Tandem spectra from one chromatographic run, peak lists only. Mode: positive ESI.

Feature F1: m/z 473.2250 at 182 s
strong (>30%): 195.0764 223.0713
medium (5-30%): 116.0711 196.0801 213.0875 224.0752 294.1459 322.1406
weak (<5%): 70.0656 72.0809 122.0596 133.0739 161.0697 166.0482 179.0821 225.0721 232.1454 245.1270 260.1404 288.1765 295.1505 323.1415

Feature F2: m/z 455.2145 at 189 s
strong (>30%): 195.0764 223.0711
medium (5-30%): 116.0702 196.0800 224.0746 294.1444 322.1406
weak (<5%): 70.0647 120.0448 121.0785 122.0596 133.0759 161.0709 167.0804 177.0677 179.0807 213.0893 225.0747 232.1435 260.1411 295.1470 323.1398

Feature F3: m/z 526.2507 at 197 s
strong (>30%): 266.1130 294.1087
medium (5-30%): 116.0713 120.0433 177.0674 237.0883 267.1188 276.0986 284.1226 295.1109 365.1812 366.1841 393.1742 394.1804
weak (<5%): 129.1016 238.0964 248.1051 270.1470 296.1181 347.1701 348.1695 508.2415

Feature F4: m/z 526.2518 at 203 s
strong (>30%): 266.1155 294.1092 365.1826
medium (5-30%): 72.0809 116.0694 120.0448 177.0685 217.1150 237.0878 284.1250 295.1118 314.1701 347.1697 393.1773
weak (<5%): 129.1013 230.1284 238.0925 248.1048 267.1198 276.0973 296.1204 366.1830

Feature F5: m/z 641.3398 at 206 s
strong (>30%): 235.1462 261.1230
medium (5-30%): 72.0817 127.0870 136.0750 157.0996 162.0587 169.0997 197.1290 206.1189 216.1035 217.1545 233.1310 234.1124 235.1180 243.1346 244.0976 262.1284 360.1917 477.2686
weak (<5%): 140.0714 602.0303

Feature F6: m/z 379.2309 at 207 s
strong (>30%): 172.0877 243.0883 377.1467
medium (5-30%): 140.9876 158.9968 177.0562 198.0654 216.0746 244.0907
weak (<5%): 86.0960 98.9757 116.0706 129.1038 136.0759 155.0007 190.0948 200.0851 200.1416 228.1368 303.0315 327.2059 359.1265

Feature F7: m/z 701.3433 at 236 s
strong (>30%): 220.1337 267.1172 293.0955
medium (5-30%): 86.0970 104.0535 136.0747 159.0589 189.0702 219.1150 225.1618 245.1866 248.1287 275.1405 294.0997 302.1521 406.1777 407.1795 537.2772
weak (<5%): 162.0564 247.1442 248.0762 268.1201

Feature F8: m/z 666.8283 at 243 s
strong (>30%): 337.1182 338.1256 478.1982 510.2262
medium (5-30%): 86.0984 129.1009 136.0738 166.0850 207.1126 249.1597 311.1407 313.1209 339.1325 369.1491 370.1490 371.1601 452.2196 453.2263 479.1979 511.2194 622.0322 635.2664

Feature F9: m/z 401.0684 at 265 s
strong (>30%): 255.0659 274.0384 329.0341
medium (5-30%): 256.0711 275.0420 283.0408 293.0122 294.0109 311.0232 312.0248 330.0382 331.0514 339.0241 347.0415 357.0291
weak (<5%): 84.9618 137.0239 165.0199 333.0249

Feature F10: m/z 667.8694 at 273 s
strong (>30%): 229.1552
medium (5-30%): 70.0642 183.1489 214.1201 230.1593 241.0876 487.2181 566.2141 622.0259
weak (<5%): 169.1323 197.1330 229.0988 370.1350 371.1190 373.1747 407.2747 549.8377 601.2532

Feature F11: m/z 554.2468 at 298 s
strong (>30%): 554.2484
medium (5-30%): 481.2435 518.2182 536.2372
weak (<5%): 148.0067 210.9775 500.2193 502.2645 537.2378 551.3484

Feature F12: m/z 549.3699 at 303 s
strong (>30%): 549.3680
medium (5-30%): 445.2277 463.2378 481.2479 531.3575 532.3654
weak (<5%): 160.0776 303.2359 446.2234 529.3220 547.3274

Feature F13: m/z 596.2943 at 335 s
strong (>30%): 596.2945
medium (5-30%): 578.2829
weak (<5%): 539.2517 563.2818 594.2777

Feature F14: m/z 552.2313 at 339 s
strong (>30%): 395.2256 413.2370 431.2490 493.1936 511.2028
medium (5-30%): 161.1333 201.1638 396.2274 414.2401 415.2403 432.2485 449.2538 494.1970 495.1983 512.2056 513.2042 529.2129 530.2113
weak (<5%): 107.0841 135.1157 531.2067 549.3623

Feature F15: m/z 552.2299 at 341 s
strong (>30%): 395.2245 413.2364 431.2489 493.1918 511.2037 529.2138
medium (5-30%): 120.0797 166.0892 335.2408 396.2314 414.2432 430.2423 432.2468 449.2543 494.1892 495.1947 512.2065 513.2203 530.2157 531.2195 547.2238 548.2308

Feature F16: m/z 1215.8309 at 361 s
strong (>30%): 821.5223 822.5254 823.5367
medium (5-30%): 435.2479 819.5076 820.5104 824.5402 825.5319
weak (<5%): 436.2511 465.2550 805.5363 818.4948 821.3931 826.5356 827.5363 838.5281 1213.8115

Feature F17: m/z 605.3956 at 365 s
strong (>30%): 400.2465 408.2432 408.7438 409.2492 409.7520 417.2473 426.2521 426.7550 427.2165 445.2265
medium (5-30%): 309.2581 325.2545 355.2646 371.2606 400.7465 401.2513 410.2549 417.7483 418.2536 418.7590 427.2517 446.2323

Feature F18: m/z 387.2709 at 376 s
strong (>30%): 387.2718
medium (5-30%): 145.0992 147.1155 309.2585 325.2544
weak (<5%): 95.0866 119.0867 133.1025 159.1181 187.1474 197.1350 199.1521 201.1612 211.1517 225.1633 241.1617 307.2411 323.2412 335.2402 353.2478 354.2586 371.2594

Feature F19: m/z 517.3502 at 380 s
strong (>30%): 184.0740 431.2455 449.2556 517.3498
medium (5-30%): 104.1096 119.0874 124.0401 135.1173 173.1305 357.2810 395.2249 413.2378 415.2781 416.2791 432.2513 450.2664 451.2718 467.2695 468.2746 515.3370
weak (<5%): 133.1038 189.1600

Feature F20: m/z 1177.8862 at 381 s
strong (>30%): 357.2797 358.2829
medium (5-30%): 339.2690 375.2900 376.2935 785.5932 786.5963
weak (<5%): 243.2116 321.2583 340.2724 359.2860 393.3006 767.5825 768.5870 787.6002

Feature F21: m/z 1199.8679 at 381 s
strong (>30%): 415.2825
medium (5-30%): 413.2669 416.2858 433.2932 807.5743 808.5775
weak (<5%): 357.2796 414.2702 417.2888 434.2970 608.4191 608.9216 809.5817

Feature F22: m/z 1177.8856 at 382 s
strong (>30%): 357.2794
medium (5-30%): 339.2689 358.2828 375.2899 785.5928 786.5955
weak (<5%): 340.2725 355.2641 356.2672 359.2857 373.2744 374.2773 376.2928 393.3002 767.5815 768.5846 783.5770 784.5812 787.5993

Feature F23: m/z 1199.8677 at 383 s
strong (>30%): 413.2668 414.2697 415.2820
medium (5-30%): 416.2863 433.2932 807.5727 808.5777
weak (<5%): 357.2798 417.2886 434.2961 805.5583 806.5616 809.5800

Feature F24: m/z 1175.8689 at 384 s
strong (>30%): 357.2794
medium (5-30%): 339.2691 355.2643 358.2822 373.2740 375.2899 783.5773 785.5905
weak (<5%): 243.2113 337.2552 340.2718 356.2657 359.2850 374.2777 376.2944 393.2986 765.5652 766.5754 784.5780 786.5919

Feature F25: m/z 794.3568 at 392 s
strong (>30%): 734.3314 794.3576
medium (5-30%): 292.2083 352.2273 614.2993 674.3153 675.3203 735.3336 736.3462
weak (<5%): 293.2069 555.2840 615.2867

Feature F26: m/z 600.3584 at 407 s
strong (>30%): 577.3434 578.3414 595.3495
medium (5-30%): 498.3650 559.3373 560.3448 596.3601
weak (<5%): 579.3400

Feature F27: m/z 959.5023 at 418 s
strong (>30%): 959.5009

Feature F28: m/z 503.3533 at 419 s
strong (>30%): 503.3557
medium (5-30%): 501.3549
weak (<5%): 445.2660

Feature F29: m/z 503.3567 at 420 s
strong (>30%): 503.3545
medium (5-30%): 501.3566
weak (<5%): 443.2559

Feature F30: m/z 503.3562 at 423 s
strong (>30%): 501.3570 503.3562
weak (<5%): 438.2153

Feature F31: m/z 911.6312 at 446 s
strong (>30%): 911.6296

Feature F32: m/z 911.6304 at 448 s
strong (>30%): 911.6302

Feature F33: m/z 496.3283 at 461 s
strong (>30%): 496.3294
weak (<5%): 313.1955

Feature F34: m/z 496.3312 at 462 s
strong (>30%): 496.3307
weak (<5%): 447.2827 493.3149

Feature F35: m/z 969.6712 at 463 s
strong (>30%): 969.6713

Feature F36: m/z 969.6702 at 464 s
strong (>30%): 969.6725

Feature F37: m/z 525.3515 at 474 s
strong (>30%): 525.3507
weak (<5%): 133.0830 283.2626

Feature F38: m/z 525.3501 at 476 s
strong (>30%): 525.3511
weak (<5%): 117.0875 447.2966 505.3333 522.6036 523.3290

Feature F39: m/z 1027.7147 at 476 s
strong (>30%): 1027.7141

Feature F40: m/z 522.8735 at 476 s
strong (>30%): 117.0922 389.2516 448.3003

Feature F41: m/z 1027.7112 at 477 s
strong (>30%): 1027.7161
weak (<5%): 1027.6078

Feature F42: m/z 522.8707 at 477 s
strong (>30%): 99.0773 117.0929

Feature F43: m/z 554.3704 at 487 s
strong (>30%): 554.3746
medium (5-30%): 551.6404
weak (<5%): 339.2906

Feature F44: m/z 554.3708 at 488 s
strong (>30%): 554.3723
weak (<5%): 117.0904 389.2541 551.6310

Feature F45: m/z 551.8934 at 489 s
strong (>30%): 117.0910 447.2964

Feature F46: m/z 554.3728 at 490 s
strong (>30%): 554.3729
weak (<5%): 117.0889 331.2045 447.2980 505.3322 551.6328

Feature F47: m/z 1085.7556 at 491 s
strong (>30%): 1085.7535
weak (<5%): 1085.6334

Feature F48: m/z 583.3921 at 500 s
strong (>30%): 583.3928
weak (<5%): 117.0941

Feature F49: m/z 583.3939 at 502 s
strong (>30%): 583.3944
weak (<5%): 331.2095 389.2604

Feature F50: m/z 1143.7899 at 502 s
strong (>30%): 1143.8011
weak (<5%): 117.0914

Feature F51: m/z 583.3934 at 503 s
strong (>30%): 583.3937
weak (<5%): 115.0736 331.2105 389.2605 447.2900 448.2916 505.3371 563.3747

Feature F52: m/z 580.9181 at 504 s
strong (>30%): 115.9633 117.0913 215.1452 233.1757 389.2509 390.2624 447.2940 505.3384

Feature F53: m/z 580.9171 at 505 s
strong (>30%): 175.1337 447.3000 505.3318 563.3875 578.6646

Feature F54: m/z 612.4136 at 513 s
strong (>30%): 612.4147
weak (<5%): 184.8913

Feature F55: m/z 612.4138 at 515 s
strong (>30%): 612.4159
weak (<5%): 313.2024 331.2142 389.2482 447.2876 505.3398 546.3752

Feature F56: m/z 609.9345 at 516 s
strong (>30%): 313.2032 389.2520 447.2927 563.3704

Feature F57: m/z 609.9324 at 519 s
strong (>30%): 186.1251 389.2522 447.2916 563.3847 606.3826

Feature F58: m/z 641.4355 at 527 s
strong (>30%): 641.4362
medium (5-30%): 391.3043
weak (<5%): 117.0920 121.0136 137.0080 153.0024 171.0183 284.8213 311.2969 373.2940 505.3286

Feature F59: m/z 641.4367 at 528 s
strong (>30%): 641.4357
weak (<5%): 117.0951 121.0147 137.0083 153.0043 171.0150 373.2982 389.2512 391.3086 392.3184 447.2829 505.3311 563.3791

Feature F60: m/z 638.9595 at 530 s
strong (>30%): 117.0918 121.0136 153.0039 171.0126 244.1741 371.2494 389.2506 391.3029 447.2836 481.1306 505.3347 563.3779

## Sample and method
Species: Acinonyx jubatus
Acquired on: maXis
Preparation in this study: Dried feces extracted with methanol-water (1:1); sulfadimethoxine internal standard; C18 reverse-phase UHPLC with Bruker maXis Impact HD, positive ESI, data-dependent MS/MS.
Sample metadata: time: Day 10; treatment: diet change to new meat diet; material: feces; health: healthy; method: C18 positive ESI maXis
Dataset: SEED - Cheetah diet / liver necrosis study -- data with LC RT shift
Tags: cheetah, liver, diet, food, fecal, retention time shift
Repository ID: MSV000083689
